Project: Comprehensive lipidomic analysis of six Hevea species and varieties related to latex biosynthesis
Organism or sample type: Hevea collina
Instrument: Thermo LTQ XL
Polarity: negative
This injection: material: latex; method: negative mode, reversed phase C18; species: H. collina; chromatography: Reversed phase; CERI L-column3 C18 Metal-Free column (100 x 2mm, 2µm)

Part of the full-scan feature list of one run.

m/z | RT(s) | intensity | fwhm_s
250.2 | 1116 | 2.4e3 | 44
1175.8 | 1124 | 9.8e4 | 16
1221.8 | 1124 | 7.8e4 | 16
1238.8 | 1124 | 3.2e4 | 16
1211.8 | 1124 | 3.1e4 | 16
989.6 | 1124 | 1.2e4 | 18
863.6 | 1132 | 9.3e3 | 12
699.5 | 1136 | 2.0e4 | 39
485.3 | 1136 | 4.4e3 | 30
767.5 | 1140 | 4.0e3 | 30
517.1 | 1140 | 2.6e3 | 40
804.6 | 1147 | 5.2e3 | 12
814.6 | 1147 | 1.2e4 | 14
831.6 | 1147 | 4.9e3 | 15
768.6 | 1147 | 4.6e3 | 11
880.4 | 1147 | 1.9e3 | 29
797.6 | 1152 | 3.6e3 | 22
791.2 | 1159 | 3.0e3 | 27
1262.7 | 1159 | 2.8e3 | 49
642.1 | 1170 | 2.7e3 | 121
715.2 | 1173 | 3.2e3 | 57
667.5 | 1173 | 3.1e3 | 18
991.7 | 1178 | 1.3e4 | 13
233.1 | 1190 | 7.3e3 | 31
250.0 | 1190 | 2.7e3 | 26
928.7 | 1194 | 5.9e3 | 14
860.6 | 1198 | 2.5e4 | 18
850.6 | 1198 | 1.3e4 | 18
877.6 | 1198 | 1.2e4 | 18
701.5 | 1198 | 1.1e4 | 24
814.6 | 1198 | 7.5e3 | 18
791.2 | 1198 | 3.6e3 | 73
1122.3 | 1206 | 3.3e3 | 523
882.2 | 1206 | 2.9e3 | 126
517.1 | 1212 | 4.1e3 | 44
1146.0 | 1212 | 2.6e3 | 179
543.1 | 1218 | 6.5e3 | 284
250.1 | 1218 | 2.6e3 | 30
790.2 | 1219 | 1.1e4 | 141
842.6 | 1219 | 7.8e3 | 13
993.7 | 1219 | 5.0e3 | 19
832.6 | 1219 | 4.3e3 | 14
796.6 | 1219 | 3.0e3 | 10
874.7 | 1233 | 1.6e4 | 15
864.6 | 1233 | 9.4e3 | 15
828.7 | 1233 | 6.6e3 | 14
891.7 | 1236 | 7.7e3 | 17
637.1 | 1236 | 4.4e3 | 142
250.2 | 1239 | 2.6e3 | 22
695.5 | 1245 | 3.4e3 | 36
729.2 | 1250 | 2.4e3 | 22
249.1 | 1253 | 1.6e4 | 250
641.1 | 1253 | 7.1e3 | 400
652.6 | 1265 | 7.1e3 | 18
517.1 | 1265 | 2.7e3 | 51
888.7 | 1269 | 6.2e4 | 18
878.6 | 1269 | 3.2e4 | 18
905.7 | 1269 | 2.9e4 | 18
842.7 | 1269 | 2.1e4 | 18
956.7 | 1269 | 1.3e4 | 16
1071.7 | 1269 | 1.2e4 | 18
250.1 | 1269 | 2.6e3 | 23
723.6 | 1277 | 3.2e3 | 16
1085.7 | 1285 | 1.9e4 | 14
881.2 | 1285 | 6.9e3 | 86
737.6 | 1285 | 4.3e3 | 27
870.7 | 1291 | 1.3e4 | 18
860.6 | 1291 | 9.2e3 | 18
717.6 | 1295 | 1.5e4 | 12
690.6 | 1295 | 1.3e4 | 12
887.7 | 1295 | 6.1e3 | 14
517.1 | 1295 | 3.2e3 | 150
892.7 | 1299 | 1.0e4 | 14
1099.8 | 1299 | 8.7e3 | 14
856.7 | 1299 | 3.8e3 | 18
1116.8 | 1299 | 2.4e3 | 18
902.7 | 1303 | 1.5e4 | 14
919.7 | 1303 | 7.5e3 | 18
805.2 | 1308 | 9.0e3 | 96
970.7 | 1308 | 3.7e3 | 18
714.2 | 1310 | 1.0e4 | 294
1129.3 | 1313 | 7.5e3 | 42
791.2 | 1313 | 4.3e3 | 216
642.1 | 1313 | 2.4e3 | 18
735.1 | 1313 | 2.0e3 | 11
952.7 | 1314 | 7.1e3 | 17
638.2 | 1314 | 3.4e3 | 49
503.1 | 1320 | 2.6e3 | 45
714.6 | 1329 | 1.4e4 | 17
704.6 | 1329 | 1.3e4 | 17
668.6 | 1329 | 1.3e4 | 13
916.7 | 1333 | 1.8e4 | 21
680.6 | 1333 | 1.7e4 | 12
743.6 | 1333 | 1.5e4 | 12
716.6 | 1333 | 1.4e4 | 17
726.6 | 1333 | 1.3e4 | 21
906.7 | 1333 | 9.8e3 | 12
933.7 | 1333 | 7.1e3 | 17
870.7 | 1333 | 4.8e3 | 24
941.7 | 1341 | 1.2e4 | 16
